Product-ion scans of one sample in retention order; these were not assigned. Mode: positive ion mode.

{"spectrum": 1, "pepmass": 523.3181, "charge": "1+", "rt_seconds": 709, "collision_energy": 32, "moz": [80.9489,100.9272,336.2589,523.3140], "i": [12,11,22,100]}

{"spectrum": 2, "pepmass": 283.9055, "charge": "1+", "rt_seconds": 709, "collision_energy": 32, "moz": [84.9598,213.0826,238.8735,251.0946,251.1810,252.1870,255.8870,269.1059,269.8956,270.1100], "i": [16,11,9,49,70,9,11,100,12,16]}

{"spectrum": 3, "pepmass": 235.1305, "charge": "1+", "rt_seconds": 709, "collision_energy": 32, "moz": [84.9595,145.0185,163.0286,179.1073,188.9702,189.0423,206.9257,207.0518,220.9075,235.1298], "i": [8,4,4,4,4,6,4,8,4,100]}

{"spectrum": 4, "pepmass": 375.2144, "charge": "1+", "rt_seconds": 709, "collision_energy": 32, "moz": [357.2018,375.2147], "i": [6,100]}

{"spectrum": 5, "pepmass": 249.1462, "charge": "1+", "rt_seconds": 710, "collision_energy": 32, "moz": [84.9597,156.8912,170.9586,174.9012,188.9669,202.8965,202.9829,206.9807,220.9063,220.9946], "i": [23,31,28,37,63,67,62,27,100,24]}

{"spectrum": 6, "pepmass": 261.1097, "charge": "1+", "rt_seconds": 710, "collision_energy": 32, "moz": [84.9592,135.0130,153.0227,169.9236,201.0431,203.1053,204.9402,214.9594,220.8774,232.9705], "i": [56,100,58,40,62,34,44,60,38,32]}

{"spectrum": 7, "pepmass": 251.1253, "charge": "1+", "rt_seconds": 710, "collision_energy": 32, "moz": [84.9599,98.9842,99.0799,161.0119,173.0111,188.9697,206.9802,218.9794,236.9918,251.1280], "i": [31,34,22,30,57,45,87,34,47,100]}

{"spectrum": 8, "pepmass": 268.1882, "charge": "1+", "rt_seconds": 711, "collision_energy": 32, "moz": [236.1353,250.1779,250.2372,268.1888], "i": [3,58,2,100]}

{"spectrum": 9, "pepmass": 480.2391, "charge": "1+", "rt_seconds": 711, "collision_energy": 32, "moz": [200.1433,246.1528,315.1938,323.1957,341.2077,375.1976,418.2406,419.2272,435.2206,462.2315], "i": [20,5,100,9,16,17,8,12,15,36]}

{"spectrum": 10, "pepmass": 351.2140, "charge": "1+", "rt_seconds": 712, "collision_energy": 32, "moz": [84.9371,202.8729,218.8685,220.8854,304.9388,315.1924,322.9568,333.1974,336.9326,337.8449], "i": [23,85,100,83,78,35,92,49,25,24]}

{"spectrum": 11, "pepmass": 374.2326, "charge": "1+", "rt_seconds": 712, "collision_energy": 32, "moz": [80.9478,176.0714,177.0799,190.0879,191.0941,204.1018,247.1583,248.1651,314.1446,374.2274], "i": [3,2,4,8,13,7,9,2,4,100]}

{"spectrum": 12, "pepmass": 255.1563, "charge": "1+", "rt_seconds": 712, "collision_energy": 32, "moz": [84.9600,139.0738,195.1346,196.9220,213.0104,222.9942,223.1322,227.0235,240.9385,241.0387], "i": [100,33,21,45,42,38,33,27,51,37]}

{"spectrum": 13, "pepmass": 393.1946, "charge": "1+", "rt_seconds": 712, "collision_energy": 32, "moz": [80.9484,237.0430,321.1473,331.1588,349.1656,375.1884], "i": [14,15,18,100,49,24]}

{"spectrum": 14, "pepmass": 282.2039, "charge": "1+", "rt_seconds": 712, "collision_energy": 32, "moz": [250.1777,282.2040], "i": [100,56]}

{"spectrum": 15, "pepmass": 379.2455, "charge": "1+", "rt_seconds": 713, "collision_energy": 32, "moz": [361.2345,379.2458], "i": [8,100]}

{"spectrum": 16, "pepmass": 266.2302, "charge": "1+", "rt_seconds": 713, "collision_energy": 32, "moz": [234.2041,237.9088,248.2199,266.2310], "i": [100,6,4,15]}

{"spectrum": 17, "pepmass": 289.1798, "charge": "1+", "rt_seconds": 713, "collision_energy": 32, "moz": [99.0805,129.0700,131.0854,143.0864,151.1120,173.0968,243.1744,261.1844,271.1687,289.1824], "i": [23,35,45,22,100,35,34,41,94,67]}

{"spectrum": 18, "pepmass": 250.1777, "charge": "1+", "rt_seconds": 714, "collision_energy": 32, "moz": [62.5407,250.1776], "i": [1,100]}

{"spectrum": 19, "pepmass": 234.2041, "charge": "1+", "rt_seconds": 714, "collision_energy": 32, "moz": [72.9371,84.9596,90.9478,128.9638,145.0497,173.0481,174.0518,202.0483,220.0315,234.2040], "i": [1,2,2,1,5,2,3,5,2,100]}

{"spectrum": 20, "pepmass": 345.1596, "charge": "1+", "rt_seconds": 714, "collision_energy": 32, "moz": [55.9349,72.9373,267.1461,278.9415,285.1570,296.9544,313.1524,314.9649,327.2323,331.1449], "i": [19,24,31,26,87,38,90,26,24,100]}

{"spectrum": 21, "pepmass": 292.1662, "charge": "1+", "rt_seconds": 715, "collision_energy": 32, "moz": [81.0693,84.9600,219.8708,221.8829,246.9091,261.8900,274.1537,277.9209,280.1678,292.1662], "i": [6,9,15,6,6,18,5,13,20,100]}

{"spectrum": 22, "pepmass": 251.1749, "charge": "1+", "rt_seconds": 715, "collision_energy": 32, "moz": [84.9591,161.0089,173.0131,188.9666,206.9793,218.9781,236.9929], "i": [61,52,45,79,100,68,52]}

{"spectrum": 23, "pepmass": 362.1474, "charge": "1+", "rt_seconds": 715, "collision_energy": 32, "moz": [96.9595,158.0103,170.0116,287.8524,302.1229,329.8604,330.1157,347.8701], "i": [23,26,28,23,100,23,30,25]}

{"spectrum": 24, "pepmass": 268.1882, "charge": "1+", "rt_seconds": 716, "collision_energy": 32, "moz": [222.9021,240.9125,250.1780,250.2370,268.1888], "i": [2,2,61,3,100]}

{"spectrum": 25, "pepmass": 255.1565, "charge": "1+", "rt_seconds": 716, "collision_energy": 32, "moz": [80.9482,84.9600,139.0738,196.9203,222.9946,223.1318,225.0437,227.0230,240.9384,241.0394], "i": [25,100,31,36,40,55,28,29,39,33]}

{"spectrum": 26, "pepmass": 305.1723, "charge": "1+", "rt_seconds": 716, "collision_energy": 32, "moz": [67.9349,201.8660,202.8736,203.8812,218.8684,219.8747,220.8840,234.8995,290.9640,305.1679], "i": [4,5,12,5,21,6,20,4,4,100]}

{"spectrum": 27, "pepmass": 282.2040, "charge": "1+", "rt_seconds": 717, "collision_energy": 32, "moz": [250.1779,282.2042], "i": [100,58]}

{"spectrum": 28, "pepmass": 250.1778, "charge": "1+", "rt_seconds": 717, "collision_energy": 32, "moz": [250.1778], "i": [100]}

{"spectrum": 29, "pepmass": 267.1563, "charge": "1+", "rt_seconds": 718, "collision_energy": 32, "moz": [56.9231,84.9598,106.9637,235.1297,235.2065], "i": [26,49,35,100,56]}

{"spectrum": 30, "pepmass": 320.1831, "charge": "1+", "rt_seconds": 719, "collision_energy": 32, "moz": [84.9596,202.8667,203.8759,204.8783,219.8682,220.8829,221.8835,302.2200,305.9438,320.1815], "i": [5,6,9,5,11,6,16,7,10,100]}

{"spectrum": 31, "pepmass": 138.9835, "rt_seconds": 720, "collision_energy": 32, "moz": [55.0608,55.0731,56.0758,61.0680,72.9139,91.0483,93.0327,100.9551,115.9734,116.1221], "i": [81,73,68,66,81,100,88,85,87,88]}

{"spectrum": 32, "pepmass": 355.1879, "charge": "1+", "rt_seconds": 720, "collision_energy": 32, "moz": [355.1881], "i": [100]}

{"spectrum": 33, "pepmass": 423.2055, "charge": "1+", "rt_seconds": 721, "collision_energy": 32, "moz": [183.0324,221.0475,239.0597,303.1645,321.1752,355.1592,373.1685,391.1795,409.1908,423.2040], "i": [4,4,3,11,7,8,25,100,26,5]}

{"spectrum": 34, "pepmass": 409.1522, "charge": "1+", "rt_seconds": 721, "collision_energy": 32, "moz": [131.0007,174.9916,185.0131,203.0240,237.0445,265.0742,319.1206,373.1672,377.1898,391.1622], "i": [11,10,21,17,8,10,13,23,8,100]}

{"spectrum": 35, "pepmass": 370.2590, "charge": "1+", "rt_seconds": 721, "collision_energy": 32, "moz": [57.0702,281.1887,299.2020,317.2129,370.2564], "i": [47,67,100,57,72]}

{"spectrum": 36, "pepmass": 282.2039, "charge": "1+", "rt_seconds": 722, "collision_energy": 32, "moz": [250.1778,282.2040], "i": [100,61]}

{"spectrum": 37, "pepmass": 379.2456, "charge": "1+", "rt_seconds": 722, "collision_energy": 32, "moz": [63.8914,201.2311,239.0984,361.1543,361.2344,379.2502], "i": [2,2,2,4,8,100]}

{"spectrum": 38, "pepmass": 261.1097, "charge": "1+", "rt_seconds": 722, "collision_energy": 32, "moz": [84.9599,135.0134,153.0228,168.9225,201.0434,201.0825,204.9387,214.9615,219.0902,232.9715], "i": [58,77,37,30,38,39,30,59,100,30]}

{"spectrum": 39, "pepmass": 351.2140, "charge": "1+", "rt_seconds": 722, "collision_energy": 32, "moz": [202.8740,218.8682,219.8727,220.8839,258.8608,304.9410,315.1934,322.9600,333.2065,351.2161], "i": [38,48,11,33,10,31,15,47,14,100]}

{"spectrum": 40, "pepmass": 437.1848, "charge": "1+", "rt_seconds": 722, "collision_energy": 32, "moz": [329.1463,391.1790,409.1905], "i": [30,100,63]}

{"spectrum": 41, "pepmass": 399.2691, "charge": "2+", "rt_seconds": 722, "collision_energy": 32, "moz": [129.0533,149.1341,302.7803,340.2370,349.2546], "i": [68,76,100,69,82]}

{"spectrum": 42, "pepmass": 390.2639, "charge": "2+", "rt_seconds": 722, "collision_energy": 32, "moz": [72.9364,74.0328,114.6689,220.7391,258.7769,358.2044,361.8739,734.1368], "i": [68,56,60,61,59,100,67,73]}

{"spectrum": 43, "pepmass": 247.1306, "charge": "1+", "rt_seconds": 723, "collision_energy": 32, "moz": [84.9595,158.9269,184.9131,189.0171,201.0161,219.0264,219.0914,232.9288,233.0433,247.1292], "i": [8,7,12,9,9,15,15,14,18,100]}

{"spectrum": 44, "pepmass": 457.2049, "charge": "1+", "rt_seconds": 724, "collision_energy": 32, "moz": [84.0815,121.0625,123.0410,137.0573], "i": [33,39,52,100]}

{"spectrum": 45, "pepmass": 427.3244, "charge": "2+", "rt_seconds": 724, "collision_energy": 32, "moz": [80.9477,80.9581,84.0800,112.1117,129.1375,353.2293,409.8073,418.3174,418.8132], "i": [33,27,57,100,25,31,46,85,54]}

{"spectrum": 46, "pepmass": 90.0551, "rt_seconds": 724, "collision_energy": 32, "moz": [57.9350,72.0809], "i": [4,100]}

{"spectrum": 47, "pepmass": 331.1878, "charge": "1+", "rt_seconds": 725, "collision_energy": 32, "moz": [331.1888], "i": [100]}

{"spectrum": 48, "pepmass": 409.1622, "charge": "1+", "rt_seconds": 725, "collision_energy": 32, "moz": [145.1735,171.1886,230.9301,268.7461,288.7374,294.3506,340.7224,345.7688,352.1643,409.1610], "i": [1,1,1,1,1,1,1,1,1,100]}

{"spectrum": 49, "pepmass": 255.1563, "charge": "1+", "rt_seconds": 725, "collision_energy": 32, "moz": [84.9600,139.0728,196.9200,208.9787,213.0108,222.9953,226.9862,240.9366,240.9988,241.0476], "i": [100,25,29,31,33,33,21,40,25,34]}

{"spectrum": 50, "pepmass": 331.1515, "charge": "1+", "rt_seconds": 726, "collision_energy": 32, "moz": [331.0034,331.1887], "i": [1,100]}

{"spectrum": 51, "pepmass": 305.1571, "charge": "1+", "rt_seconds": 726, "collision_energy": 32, "moz": [51.9401,67.9348,201.8661,202.8735,218.8686,219.8751,220.8837,234.9009,290.9618,305.1610], "i": [7,9,12,25,43,15,36,7,10,100]}

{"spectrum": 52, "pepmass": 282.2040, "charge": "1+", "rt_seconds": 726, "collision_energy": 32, "moz": [250.1779,282.2055], "i": [100,62]}

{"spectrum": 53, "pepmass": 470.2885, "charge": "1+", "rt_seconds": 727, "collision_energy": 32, "moz": [67.9355,68.9972,83.0578,201.8699,203.8822,408.2859,426.3074,455.8988,470.2917], "i": [13,13,12,14,27,16,19,18,100]}

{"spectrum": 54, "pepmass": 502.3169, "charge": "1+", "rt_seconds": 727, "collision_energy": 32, "moz": [56.2738,231.5207,232.1694,278.1765], "i": [22,23,81,100]}

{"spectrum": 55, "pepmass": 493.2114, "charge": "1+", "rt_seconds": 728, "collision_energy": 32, "moz": [80.9474,357.1772,375.1846,393.1964,399.1841,417.1942,435.2045,443.1759,461.1826,479.2010], "i": [19,15,50,23,24,100,55,29,64,22]}

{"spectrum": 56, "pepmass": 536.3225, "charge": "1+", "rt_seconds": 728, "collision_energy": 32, "moz": [80.9464,281.0962,362.2344,432.3111,446.3231,474.3235,492.3348,536.3219], "i": [4,4,8,15,5,15,9,100]}

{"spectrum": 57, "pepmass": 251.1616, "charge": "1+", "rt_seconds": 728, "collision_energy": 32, "moz": [84.9602,98.9846,161.0120,173.0117,174.9550,188.9719,206.9793,218.9786,219.0182,236.9919], "i": [40,35,39,59,20,41,100,28,22,54]}

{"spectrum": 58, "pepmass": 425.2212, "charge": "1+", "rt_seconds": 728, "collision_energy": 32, "moz": [223.0654,241.0748,300.2027,305.1848,357.1729,375.1850,393.1951,411.2055], "i": [3,4,4,6,8,32,100,32]}

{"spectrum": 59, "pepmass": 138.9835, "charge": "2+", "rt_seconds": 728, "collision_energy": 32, "moz": [59.0845,74.8102,91.1411,98.7639,117.1609,149.4491], "i": [93,92,94,91,100,94]}

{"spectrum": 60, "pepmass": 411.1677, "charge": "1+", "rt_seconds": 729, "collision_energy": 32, "moz": [113.9763,165.0228,189.0058,321.1357,375.1772,393.1707], "i": [6,6,8,24,22,100]}

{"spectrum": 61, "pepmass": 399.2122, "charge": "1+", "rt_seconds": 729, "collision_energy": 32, "moz": [84.0805,148.8456,299.1243,299.1978,308.7231,309.3185,359.2219,363.1960,381.2000,399.2121], "i": [3,2,7,3,2,2,3,3,63,100]}

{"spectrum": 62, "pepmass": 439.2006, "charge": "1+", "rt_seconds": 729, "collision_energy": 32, "moz": [54.0274,161.1635,375.1870,393.1931,411.2082], "i": [8,7,29,100,25]}

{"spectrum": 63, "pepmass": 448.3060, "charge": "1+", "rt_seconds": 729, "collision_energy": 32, "moz": [194.1838,222.1494,402.2990,448.3099], "i": [4,9,7,100]}

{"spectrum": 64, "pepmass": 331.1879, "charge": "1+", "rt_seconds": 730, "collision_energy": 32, "moz": [71.0857,98.9843,317.1161,331.1920], "i": [3,4,3,100]}

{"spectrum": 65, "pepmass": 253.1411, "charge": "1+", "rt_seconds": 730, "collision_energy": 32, "moz": [84.9599,98.9838,163.0048,175.0055,183.1135,221.1523,224.9353,225.1499,238.9457,253.1397], "i": [22,6,3,5,3,20,3,4,11,100]}

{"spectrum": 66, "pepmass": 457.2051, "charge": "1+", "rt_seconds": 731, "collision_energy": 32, "moz": [121.0630,123.0420,137.0582,156.2029,197.0769,208.8867,219.8737,274.1699,379.1826,397.1970], "i": [58,89,100,26,24,30,26,28,27,66]}

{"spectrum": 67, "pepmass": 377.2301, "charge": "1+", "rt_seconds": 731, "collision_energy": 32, "moz": [56.9650,199.0747,265.1102,301.1501,319.1620,333.1404,341.1813,345.1411,359.2131,363.1470], "i": [29,21,22,17,20,14,13,27,100,71]}

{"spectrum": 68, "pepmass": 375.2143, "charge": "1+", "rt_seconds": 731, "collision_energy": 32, "moz": [357.2033,375.2143], "i": [4,100]}

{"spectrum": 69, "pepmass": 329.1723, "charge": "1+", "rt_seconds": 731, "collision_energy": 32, "moz": [311.1621,329.1724], "i": [2,100]}

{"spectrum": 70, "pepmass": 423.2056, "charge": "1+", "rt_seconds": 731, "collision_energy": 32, "moz": [165.0224,183.0330,221.0469,265.0653,303.1633,321.1763,355.1582,373.1688,391.1793,409.1898], "i": [8,8,8,10,17,10,9,45,100,33]}

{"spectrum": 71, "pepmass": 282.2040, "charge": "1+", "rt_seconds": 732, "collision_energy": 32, "moz": [170.1046,184.1209,198.0991,208.1205,211.1115,212.1149,226.1291,250.1779,254.2041,264.1827], "i": [7,8,12,9,7,21,13,100,7,18]}

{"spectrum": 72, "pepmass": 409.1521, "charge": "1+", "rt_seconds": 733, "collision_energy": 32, "moz": [131.0003,185.0112,203.0210,209.0103,265.0724,303.1671,319.1198,363.1466,373.1690,391.1734], "i": [25,57,30,14,40,13,12,9,43,100]}

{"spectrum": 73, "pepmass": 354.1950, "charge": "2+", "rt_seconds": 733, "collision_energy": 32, "moz": [81.0703,263.2030,299.2022,303.1633,321.1743,329.1825,347.1922,354.1961,373.1689,391.1797], "i": [14,23,13,100,62,16,23,19,88,73]}

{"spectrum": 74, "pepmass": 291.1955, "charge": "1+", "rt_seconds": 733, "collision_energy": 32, "moz": [105.0700,119.0856,133.1019,147.0803,161.0971,245.1899,247.2061,263.2010,273.1845,291.1987], "i": [34,38,24,29,21,47,50,24,64,100]}

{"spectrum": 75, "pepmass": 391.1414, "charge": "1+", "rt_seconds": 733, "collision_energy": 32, "moz": [165.0227,183.0341,185.0123,221.0497,265.0675,303.1637,321.1756,355.1574,373.1685,377.1883], "i": [23,17,18,17,33,37,19,23,100,16]}

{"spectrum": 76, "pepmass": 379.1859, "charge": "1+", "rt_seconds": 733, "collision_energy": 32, "moz": [135.0013,161.0175,199.0327,201.0490,269.1125,295.1302,359.1736,361.1747,377.1884,379.1819], "i": [4,5,4,4,10,4,5,100,32,80]}

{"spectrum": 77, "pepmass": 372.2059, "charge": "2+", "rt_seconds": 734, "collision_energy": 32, "moz": [61.8250,66.6374,122.8365,358.1947,391.1786,546.7340], "i": [54,52,57,100,82,63]}

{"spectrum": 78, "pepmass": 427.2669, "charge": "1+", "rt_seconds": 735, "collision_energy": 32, "moz": [112.1121,395.1721,427.2671], "i": [1,1,100]}

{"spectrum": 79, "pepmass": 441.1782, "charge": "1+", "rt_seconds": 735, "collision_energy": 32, "moz": [89.8918,112.1111,129.1394,185.0093,203.0188,265.0744,296.2938,367.3680,387.2100,391.1410], "i": [27,30,65,41,35,37,50,46,30,100]}

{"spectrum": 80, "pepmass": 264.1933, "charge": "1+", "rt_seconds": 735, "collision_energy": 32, "moz": [84.9600,95.0844,146.9743,175.9061,202.9862,220.9959,232.9937,264.1961], "i": [8,8,8,7,8,8,7,100]}

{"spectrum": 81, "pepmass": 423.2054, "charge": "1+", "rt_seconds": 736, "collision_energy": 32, "moz": [265.0759,303.1649,321.1760,351.1971,369.2038,373.1685,387.2185,391.1788,405.2288,409.1869], "i": [12,16,11,9,16,41,74,100,18,33]}

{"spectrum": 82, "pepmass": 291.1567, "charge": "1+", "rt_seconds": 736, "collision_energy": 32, "moz": [72.9374,137.0578,161.0967,176.0809,202.8725,208.8833,218.8677,220.8824,276.9391,291.1550], "i": [1,1,1,27,2,2,7,3,1,100]}

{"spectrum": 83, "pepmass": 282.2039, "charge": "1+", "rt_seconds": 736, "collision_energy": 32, "moz": [250.1776,253.8799,282.2050], "i": [100,3,67]}

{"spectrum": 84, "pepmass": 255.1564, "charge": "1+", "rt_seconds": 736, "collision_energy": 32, "moz": [84.9597,139.0731,196.9192,208.9799,213.0118,222.9936,240.9382,240.9998,241.0428,255.1571], "i": [5,2,1,2,2,2,2,1,1,100]}

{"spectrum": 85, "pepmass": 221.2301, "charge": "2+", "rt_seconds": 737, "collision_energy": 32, "moz": [57.0703,84.9596,112.1116,118.9807,129.1391,144.9957,161.0145,163.0066,175.0059,203.2232], "i": [23,37,51,24,95,22,47,100,76,39]}

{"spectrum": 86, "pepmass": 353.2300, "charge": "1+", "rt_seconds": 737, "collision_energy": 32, "moz": [93.3951,317.2047], "i": [89,100]}

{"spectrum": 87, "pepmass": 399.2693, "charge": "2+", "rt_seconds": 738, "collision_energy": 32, "moz": [84.0798,299.2011,340.2470,343.6463,349.2512,349.7520,358.2534,372.2509,381.2552,385.1372], "i": [45,32,51,29,65,61,65,100,79,54]}

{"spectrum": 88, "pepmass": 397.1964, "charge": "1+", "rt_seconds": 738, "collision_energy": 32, "moz": [297.1014,337.1313,347.1516,365.1557,379.1836,383.1362,397.1958], "i": [24,24,21,23,82,100,84]}

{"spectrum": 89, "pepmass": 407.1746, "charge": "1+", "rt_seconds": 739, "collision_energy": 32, "moz": [165.0214,183.0329,185.0484,237.1171,343.2273,345.1735,347.1529,363.1855,365.1661,407.1732], "i": [4,8,4,4,5,100,4,30,3,14]}

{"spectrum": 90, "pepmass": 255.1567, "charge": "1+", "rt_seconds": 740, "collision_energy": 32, "moz": [84.9599,98.9840,196.9187,208.9790,213.0103,222.9949,227.0218,240.9378,241.0390,255.1575], "i": [17,5,5,5,7,6,5,5,6,100]}

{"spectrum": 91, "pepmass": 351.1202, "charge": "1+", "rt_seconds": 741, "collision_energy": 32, "moz": [139.0157,202.8728,218.8677,220.8829,272.9821,274.9792,304.9409,322.9596,333.1992,351.1191], "i": [33,9,13,13,42,79,9,12,13,100]}

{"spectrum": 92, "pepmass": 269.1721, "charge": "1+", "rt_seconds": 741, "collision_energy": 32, "moz": [80.9471,84.9601,173.0484,183.9121,210.9362,222.9019,237.1468,251.1598,255.1344,255.9684], "i": [7,8,8,6,17,8,100,40,7,6]}

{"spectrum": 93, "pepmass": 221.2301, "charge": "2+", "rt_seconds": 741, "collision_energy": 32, "moz": [57.0703,84.9593,95.0858,112.1122,129.1388,144.9960,163.0063,175.0053,203.2232,207.0132], "i": [23,33,25,61,100,28,73,62,50,21]}

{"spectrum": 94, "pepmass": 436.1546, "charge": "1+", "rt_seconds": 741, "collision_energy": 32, "moz": [80.9481,307.7976,423.1425], "i": [100,76,75]}

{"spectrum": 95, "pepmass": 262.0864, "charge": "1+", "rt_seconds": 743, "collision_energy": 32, "moz": [55.9346,72.9369,84.9598,90.9477,113.9763,174.9009,216.0553,234.0746,248.0779,248.9045], "i": [20,21,17,17,14,13,15,100,22,13]}

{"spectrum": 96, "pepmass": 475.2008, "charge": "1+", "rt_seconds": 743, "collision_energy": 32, "moz": [72.9327,133.0887,180.1674,355.1565,373.1658,374.2304,399.1843,417.1964,443.1720,461.1812], "i": [18,52,15,21,36,22,75,100,17,20]}

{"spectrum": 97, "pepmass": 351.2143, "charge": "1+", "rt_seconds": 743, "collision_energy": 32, "moz": [139.0156,196.9754,198.9720,215.0239,272.9831,274.9792,301.2163,319.2275,333.2420,351.2139], "i": [39,10,8,9,63,100,17,10,12,15]}

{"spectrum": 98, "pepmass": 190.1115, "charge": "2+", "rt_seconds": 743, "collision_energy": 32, "moz": [84.9598,125.9621,126.9268,143.9393,143.9727,144.9371,158.0128,161.9825,176.0244,176.9864], "i": [100,32,27,20,64,27,54,35,29,14]}

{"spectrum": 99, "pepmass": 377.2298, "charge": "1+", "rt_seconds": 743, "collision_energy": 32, "moz": [359.2190,377.2299], "i": [6,100]}

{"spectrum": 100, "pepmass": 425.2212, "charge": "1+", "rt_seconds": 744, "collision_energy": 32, "moz": [267.0910,285.1008,305.1854,331.1575,349.1685,357.1741,375.1848,393.1952,411.2055,425.2191], "i": [7,4,7,30,8,13,37,100,48,5]}

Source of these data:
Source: Homo sapiens
MS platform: Thermo Q Exactive HF-X Orbitrap
Birth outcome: Not-live birth
Clinical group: low semen quality
Material: seminal plasma
This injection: seminal quality: LSQ; chromatography: Reversed phase; Acquity UPLC HSS T3 C18 (100 x 2.1mm, 1.8um)
Title: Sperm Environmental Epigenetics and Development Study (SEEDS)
